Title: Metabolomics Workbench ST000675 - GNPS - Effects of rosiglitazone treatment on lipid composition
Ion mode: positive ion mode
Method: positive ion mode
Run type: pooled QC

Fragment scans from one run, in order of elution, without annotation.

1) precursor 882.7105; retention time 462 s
824.654;10000, 822.488;230, 627.539;120, 184.074;1075

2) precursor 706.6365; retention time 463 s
706.635;10000, 689.523;107, 671.514;424, 601.534;201, 591.555;994, 184.074;555, 175.105;216, 100.114;82, 88.114;7256, 88.077;614, 70.064;103

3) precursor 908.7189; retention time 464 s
908.717;2139, 850.668;10000, 850.595;214, 835.679;132, 813.366;170, 519.138;198, 519.125;146, 445.121;1120, 429.088;673, 371.102;1490, 355.072;1617, 341.016;744, 324.987;140, 297.086;225, 281.051;533, 266.999;337, 184.073;913

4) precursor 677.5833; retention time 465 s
677.583;10000, 660.506;323, 617.192;1145, 579.536;3196, 261.223;68, 59.064;1395

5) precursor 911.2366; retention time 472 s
911.240;10000, 853.694;302, 852.715;756, 852.674;5869, 448.124;219, 446.111;328, 445.111;437, 432.082;215, 373.101;1566, 372.104;799, 371.099;864, 358.072;653, 357.069;489, 357.049;293, 356.072;488, 355.058;683, 342.022;319, 184.070;281

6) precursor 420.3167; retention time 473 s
420.322;10000, 411.322;2876, 403.154;475, 325.044;3833, 313.005;4749, 284.971;2793, 281.020;2971, 256.940;379, 240.032;366, 162.944;905, 149.026;288

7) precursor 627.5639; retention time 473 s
627.559;10000, 592.536;408, 522.471;765, 466.393;121, 438.360;234, 410.344;113, 356.298;843, 354.287;840, 353.275;315, 328.253;405, 327.254;202, 59.064;2561

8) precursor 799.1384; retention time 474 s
739.563;7373, 604.593;10000

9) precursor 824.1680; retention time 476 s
824.156;310, 765.631;358, 765.599;1154, 764.596;10000, 640.601;7010, 618.612;268, 600.596;353, 146.983;183

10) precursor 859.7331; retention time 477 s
859.730;10000, 832.659;1640, 823.665;1223, 801.695;9186, 801.663;1341, 796.673;1203, 786.591;399, 767.647;394, 764.590;1572, 617.509;1059, 265.114;463, 219.176;1262, 184.078;1639, 184.067;1350

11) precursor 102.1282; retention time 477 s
102.130;10000, 84.083;178, 74.099;634, 72.082;239, 61.068;91, 60.085;1345, 60.048;5903, 58.068;970, 53.005;61

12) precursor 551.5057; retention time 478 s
459.357;5011, 203.141;10000

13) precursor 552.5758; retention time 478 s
552.568;10000, 535.545;754, 535.522;1885, 534.563;3646, 534.528;4116, 516.517;370, 369.347;1488, 284.294;1236, 268.299;2364, 264.270;3717, 109.108;85, 88.112;382

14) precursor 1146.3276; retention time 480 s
1146.320;10000, 1111.284;1368, 1095.240;86, 889.221;86, 741.194;89, 577.128;159, 519.139;259, 503.105;503, 445.117;1464, 429.088;1571, 415.035;125, 371.101;1758, 355.069;1837, 341.016;569, 297.083;120, 281.049;565, 266.998;148, 221.084;152

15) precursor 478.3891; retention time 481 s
478.386;9482, 371.106;240, 88.114;10000

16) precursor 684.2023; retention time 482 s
684.203;10000, 651.148;75, 489.056;151, 474.999;103, 429.089;3188, 415.029;69, 400.987;287, 355.069;1407, 341.017;2578, 326.973;81, 324.990;117, 295.100;159, 281.051;388, 266.998;333, 221.085;598, 207.032;295, 147.064;169, 73.050;89

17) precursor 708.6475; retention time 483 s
708.650;10000, 691.467;838, 667.228;1098, 663.467;1915, 663.445;2326, 648.455;1353, 607.390;3891, 603.596;1305, 593.530;388, 551.354;499, 495.287;709, 495.260;946, 336.180;195, 88.114;9081, 88.078;698

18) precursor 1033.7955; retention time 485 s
1033.781;5435, 837.691;521, 643.561;660, 643.527;10000, 633.620;1209, 413.297;386, 413.268;3540, 413.248;325

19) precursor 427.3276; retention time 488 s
427.326;10000, 418.330;688, 418.317;382, 344.981;624, 264.271;1458, 222.017;167, 162.945;1144, 118.919;611

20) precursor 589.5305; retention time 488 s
589.535;10000, 59.064;2634

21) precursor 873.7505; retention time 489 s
873.754;1719, 815.700;10000, 184.073;1693

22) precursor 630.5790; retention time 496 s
630.586;10000, 357.296;967, 356.283;644

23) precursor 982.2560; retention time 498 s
982.260;10000, 894.682;756, 519.154;384, 503.108;566, 445.141;474, 445.121;355, 429.088;1511, 371.098;1621, 355.073;1443, 341.023;311, 341.010;311, 281.050;659

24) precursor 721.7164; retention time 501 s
721.718;10000, 686.555;2897, 661.515;2844, 633.468;795, 622.626;1576, 620.526;1573, 619.510;1965, 616.617;2352, 604.600;9676, 580.547;5518, 451.220;1342, 370.357;2735, 369.363;4659, 369.344;3577, 321.204;849, 264.267;2438, 88.114;1482, 59.063;3180

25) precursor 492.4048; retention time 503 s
492.399;1790, 475.316;3079, 475.295;3958, 475.262;440, 475.196;4395, 419.238;2271, 411.101;4292, 397.075;1205, 363.175;4172, 307.108;2120, 149.031;739, 102.129;10000, 100.115;807, 60.085;703

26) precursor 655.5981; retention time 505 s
638.304;580, 637.633;10000, 619.615;381, 578.509;368, 550.484;3236, 522.452;1401, 438.363;2887, 410.337;466, 409.324;310, 384.321;2253, 384.307;901, 382.306;2696, 356.281;868, 355.287;4043, 59.060;1320

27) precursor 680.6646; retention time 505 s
680.665;10000, 663.455;3494, 607.393;1511, 604.601;416, 603.540;632, 575.509;412, 551.329;723, 547.470;664, 519.441;1445, 495.262;591, 493.431;362, 491.406;954, 463.377;1238, 435.343;448, 409.332;459, 383.318;2607, 381.300;3206, 59.064;1351

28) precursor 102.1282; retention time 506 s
102.130;10000, 74.100;922, 72.084;279, 60.085;1512, 60.048;5044, 58.068;1060, 57.073;63

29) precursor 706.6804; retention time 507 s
706.680;10000, 704.288;230, 647.534;220, 630.620;407, 605.592;373, 573.476;155, 519.446;197, 517.438;148, 517.411;197, 489.405;215, 489.390;574, 463.374;326, 437.359;316, 435.332;135, 409.336;700, 369.354;249, 369.345;125, 59.063;1241

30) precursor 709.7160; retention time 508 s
709.721;10000, 632.624;89, 622.621;872, 622.592;88, 604.603;1882, 586.621;128, 586.599;86, 495.273;79, 264.276;367, 236.235;448, 88.114;3318, 59.061;115

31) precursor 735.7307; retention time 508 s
735.732;10000, 648.665;82, 648.631;714, 630.621;1814, 612.599;360, 604.595;159, 264.266;219, 184.072;197, 88.113;2115

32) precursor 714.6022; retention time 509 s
714.609;9878, 679.588;1510, 645.519;210, 629.609;831, 599.478;203, 575.514;397, 413.326;337, 385.363;650, 379.294;806, 369.345;10000, 307.009;145, 279.093;277, 219.210;123, 211.129;421, 189.165;455, 175.147;329, 161.125;1051, 147.117;803

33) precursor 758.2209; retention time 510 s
758.221;10000, 741.191;68, 503.107;1555, 475.002;82, 429.090;1125, 415.037;707, 400.981;54, 355.070;654, 341.018;1017, 326.967;174, 295.102;120, 281.051;2086, 266.999;103, 221.084;425, 207.032;173, 147.065;228

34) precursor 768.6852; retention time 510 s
768.685;10000, 680.523;81, 666.509;80, 627.538;351, 579.552;112, 184.072;124, 88.113;1897

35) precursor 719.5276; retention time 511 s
656.621;7562, 607.461;10000, 575.442;2655, 370.348;6388, 88.117;8310

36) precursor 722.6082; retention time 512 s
722.603;5088, 705.505;341, 705.473;281, 687.561;649, 669.558;411, 607.587;261, 564.469;440, 370.357;586, 369.353;10000, 319.227;1088, 301.214;597, 287.266;314, 233.226;243, 219.209;235, 203.189;264, 175.147;223, 161.130;348, 147.120;401

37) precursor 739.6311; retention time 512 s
739.630;10000, 582.456;62, 370.355;1787, 369.350;1354, 369.321;124, 335.230;177, 259.241;83, 234.231;59, 229.196;88, 175.145;68, 147.118;125, 109.103;101, 59.064;725

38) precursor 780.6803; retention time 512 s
763.677;2683, 763.595;1073, 745.625;10000, 721.474;2347, 575.506;1398, 507.407;4374, 493.381;3667, 481.388;2556, 481.366;4138, 475.336;1270, 369.354;2986, 351.187;1455, 223.039;870, 133.136;448, 100.120;583, 100.110;583, 88.114;547, 59.064;2164

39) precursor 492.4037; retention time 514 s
492.409;10000, 475.320;891, 475.296;5786, 475.200;445, 457.158;437, 419.226;3762, 411.110;2484, 397.085;2035, 383.041;2598, 381.055;399, 363.171;6113, 307.112;2861, 102.129;9653, 100.113;409, 88.119;575

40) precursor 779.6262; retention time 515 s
762.635;1425, 761.696;570, 761.657;1187, 744.624;10000, 744.583;845, 743.464;2978, 726.640;603, 726.612;835, 580.539;870, 491.334;801, 490.313;571, 474.331;3147, 473.320;748, 462.295;888, 237.045;583, 222.047;1115, 221.047;2199, 59.064;879

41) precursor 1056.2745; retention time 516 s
1056.274;10000, 519.140;223, 503.106;120, 445.120;1141, 429.089;790, 415.033;67, 371.101;1765, 355.070;1411, 341.017;492, 297.077;155, 281.051;391, 266.997;166, 223.064;77

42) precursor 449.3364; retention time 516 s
431.240;854, 59.064;10000

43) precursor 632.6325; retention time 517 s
632.640;10000, 614.652;522, 614.618;1957, 583.383;254, 441.264;221, 366.373;151, 349.354;295, 331.345;96, 284.287;222, 268.297;345, 266.282;1833, 263.256;341, 100.109;263

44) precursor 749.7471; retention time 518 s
732.619;924, 731.561;4158, 708.372;10000, 650.636;4356, 433.318;5687, 381.215;2001, 371.362;4607, 370.357;5257, 369.358;1266, 369.344;3281, 102.128;1035, 88.115;3528

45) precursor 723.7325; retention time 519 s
723.733;10000, 706.566;221, 706.502;371, 688.571;495, 636.627;1141, 618.618;1672, 608.565;289, 370.355;7041, 369.351;5234, 320.234;304, 319.229;381, 302.217;411, 301.213;338, 282.276;220, 264.269;277, 161.130;352, 135.117;246, 88.114;2439

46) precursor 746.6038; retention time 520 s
746.601;6875, 729.576;1302, 661.532;248, 605.565;1069, 594.452;941, 432.350;803, 370.364;186, 369.370;556, 369.350;10000, 287.277;654, 233.229;737, 184.079;262, 184.066;262, 161.132;551, 147.126;351, 135.118;673, 111.091;458, 88.114;272

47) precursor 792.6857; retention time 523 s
792.687;10000, 775.653;151, 651.545;138, 607.566;53, 607.541;107, 491.371;72, 184.074;64, 111.091;122, 88.114;1862

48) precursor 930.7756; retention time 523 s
930.766;10000, 913.738;177, 895.733;1132, 877.748;152, 877.719;229, 639.506;220, 633.505;199, 631.485;428, 630.484;169, 613.481;604, 611.467;151, 603.535;434, 602.525;145, 601.517;559, 577.517;301, 531.411;207, 493.390;131, 491.367;162

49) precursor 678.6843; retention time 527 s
678.682;7983, 660.641;748, 643.585;922, 643.548;2766, 580.564;1051, 580.541;3503, 369.351;10000, 367.344;1672, 339.282;268, 132.135;167, 59.065;215, 59.061;990

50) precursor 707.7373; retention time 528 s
707.743;10000, 672.622;4550, 672.578;4550, 647.553;3571, 644.631;6620, 639.649;7098, 524.464;4823, 370.349;4727, 369.351;2023, 337.268;1289, 262.261;3979, 88.114;5838, 59.064;5259

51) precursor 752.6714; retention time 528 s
752.671;10000, 632.634;212, 611.552;209, 611.524;104, 579.542;51, 577.523;101, 577.493;101, 549.499;513, 549.479;488, 361.269;120, 132.132;73, 102.137;85, 102.124;229, 88.113;2502, 74.099;200

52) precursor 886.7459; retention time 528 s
886.744;5942, 869.714;102, 868.742;210, 851.711;10000, 833.707;363, 739.567;118, 599.495;156, 597.479;154, 595.471;1108, 589.481;178, 587.470;105, 575.507;940, 573.495;358, 573.477;177, 571.472;684, 569.461;145, 315.233;152, 259.207;434

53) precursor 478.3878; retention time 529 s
478.392;7236, 355.075;942, 88.114;10000

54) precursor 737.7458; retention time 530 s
737.745;10000, 735.389;286, 720.589;101, 719.625;81, 702.580;351, 650.644;779, 638.662;95, 638.643;114, 632.635;2162, 614.637;227, 614.618;163, 579.528;73, 431.285;63, 282.283;70, 264.268;429, 179.001;91, 88.114;2603, 59.063;82

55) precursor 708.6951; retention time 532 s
708.695;10000, 673.593;108, 650.641;111, 632.634;485, 603.539;607, 575.501;2411, 547.466;327, 521.460;260, 519.439;171, 491.408;434, 463.378;620, 437.365;430, 435.347;2339, 411.347;2507, 409.330;1453, 264.269;114, 263.236;186, 59.064;1220

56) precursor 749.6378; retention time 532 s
650.651;2916, 632.632;10000, 614.624;879, 614.604;120, 602.627;238, 433.350;1429, 432.353;1129, 282.280;224, 264.270;2409, 59.062;370

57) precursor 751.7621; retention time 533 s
751.759;10000, 652.668;119, 652.652;209, 650.684;238, 650.648;1063, 634.644;2367, 633.630;641, 632.633;1702, 632.606;117, 614.655;289, 435.361;146, 432.355;97, 265.277;445, 264.268;531, 102.129;3086, 89.118;77, 88.115;530, 60.084;150

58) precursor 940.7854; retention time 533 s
940.781;10000, 905.772;247, 905.743;495, 880.581;81, 877.761;162, 877.733;1282, 877.699;162, 624.505;274, 599.495;201, 595.472;401, 575.512;197, 287.234;93, 59.065;84

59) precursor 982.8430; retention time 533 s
982.833;10000, 947.796;567, 947.764;486, 929.807;321, 929.774;80, 672.648;136, 665.525;136, 637.483;399, 605.535;259, 604.542;259, 577.496;474, 89.123;99, 88.114;866

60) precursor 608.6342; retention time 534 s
608.630;10000, 591.605;261, 591.571;104, 591.352;652, 590.622;3308, 340.357;898, 286.314;453, 286.296;200, 268.299;2546, 240.266;133, 88.114;181

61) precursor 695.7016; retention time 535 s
678.609;138, 678.531;242, 660.596;834, 660.565;102, 650.639;1627, 632.630;5400, 614.617;505, 580.536;10000, 579.531;468, 578.683;128, 368.384;102, 339.302;147, 282.276;323, 264.268;1643, 252.269;313, 88.114;142

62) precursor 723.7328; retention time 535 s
723.734;10000, 706.513;1265, 650.658;867, 650.633;2354, 632.632;6548, 614.613;450, 608.562;727, 426.310;187, 370.355;959, 369.352;1263, 320.222;243, 285.267;230, 282.271;533, 264.268;1700, 215.178;266, 88.113;611, 74.099;1403, 59.066;313

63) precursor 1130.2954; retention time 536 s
1130.291;10000, 1126.682;90, 593.149;50, 519.137;223, 503.103;226, 445.120;1143, 429.088;746, 371.100;2010, 355.069;1179, 341.019;388, 297.087;60, 281.050;323, 266.999;165

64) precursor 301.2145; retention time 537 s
301.219;2920, 241.045;1045, 241.022;696, 188.997;1234, 181.000;905, 180.978;10000, 153.011;277, 117.069;485

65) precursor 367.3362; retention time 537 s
367.333;10000, 332.952;338, 280.101;4399, 280.090;928, 279.096;1854, 159.115;1400, 157.100;464, 143.084;443, 131.088;424, 89.117;524, 88.114;2294

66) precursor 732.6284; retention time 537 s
732.624;10000, 715.597;172, 714.595;129, 669.563;541, 646.659;123, 549.488;552, 463.311;138, 459.352;69, 369.350;2939, 367.332;216, 301.211;293, 287.275;163, 233.219;74, 193.194;67, 184.074;65, 179.182;129, 161.133;112, 88.118;83

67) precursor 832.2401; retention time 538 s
832.238;10000, 815.213;120, 577.125;241, 503.104;589, 489.051;73, 429.087;516, 415.034;387, 400.985;123, 369.122;61, 355.069;2993, 341.017;368, 326.962;115, 295.103;112, 281.050;1121, 266.998;182, 221.083;557, 207.032;128, 147.066;114

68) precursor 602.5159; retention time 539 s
602.513;10000, 88.115;3083

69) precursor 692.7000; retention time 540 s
692.701;10000, 690.389;1899, 675.619;1074, 657.583;1986, 657.559;795, 647.445;526, 601.523;2913, 577.508;1117, 404.245;623, 369.349;2539, 347.173;385, 289.221;1581, 264.178;336, 259.245;665, 165.092;133, 135.117;480, 102.131;313, 59.059;714

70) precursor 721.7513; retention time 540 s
721.753;10000, 704.578;601, 686.623;2604, 686.547;593, 658.644;726, 653.663;1060, 635.651;665, 634.650;1045, 622.658;612, 580.532;1272, 451.224;1996, 424.377;622, 397.264;789, 370.353;1685, 369.362;709, 369.343;952, 88.114;2805, 59.063;8242

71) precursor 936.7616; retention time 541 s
936.754;10000, 919.730;220, 918.745;240, 901.727;4983, 645.492;348, 623.509;191, 621.498;335, 621.476;256, 619.478;343, 615.496;216, 601.523;615, 599.504;652, 575.502;4939, 573.485;263, 339.291;179, 337.272;194, 309.223;307, 291.213;179

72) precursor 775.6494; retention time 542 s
775.650;10000, 757.585;529, 757.555;2380, 715.470;5747, 715.441;386, 690.599;758, 690.568;1010, 445.212;609, 445.193;391, 221.087;429, 88.111;722, 59.067;517, 59.061;258

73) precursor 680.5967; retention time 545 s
663.451;5063, 662.654;290, 645.556;3757, 607.411;208, 607.386;1101, 551.325;1583, 551.296;298, 495.263;739, 369.352;10000, 367.333;1704, 365.312;215, 287.272;191, 277.212;469, 243.207;307, 229.192;213, 215.187;248, 161.129;161, 147.118;569

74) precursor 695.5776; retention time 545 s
695.577;10000, 580.536;7788, 489.447;202, 407.291;258, 369.352;5493, 367.342;420, 327.299;264, 327.230;967, 287.275;305, 259.241;191, 243.206;384, 221.232;244, 203.181;195, 201.160;155, 161.132;471, 159.116;196, 149.133;290, 147.117;259
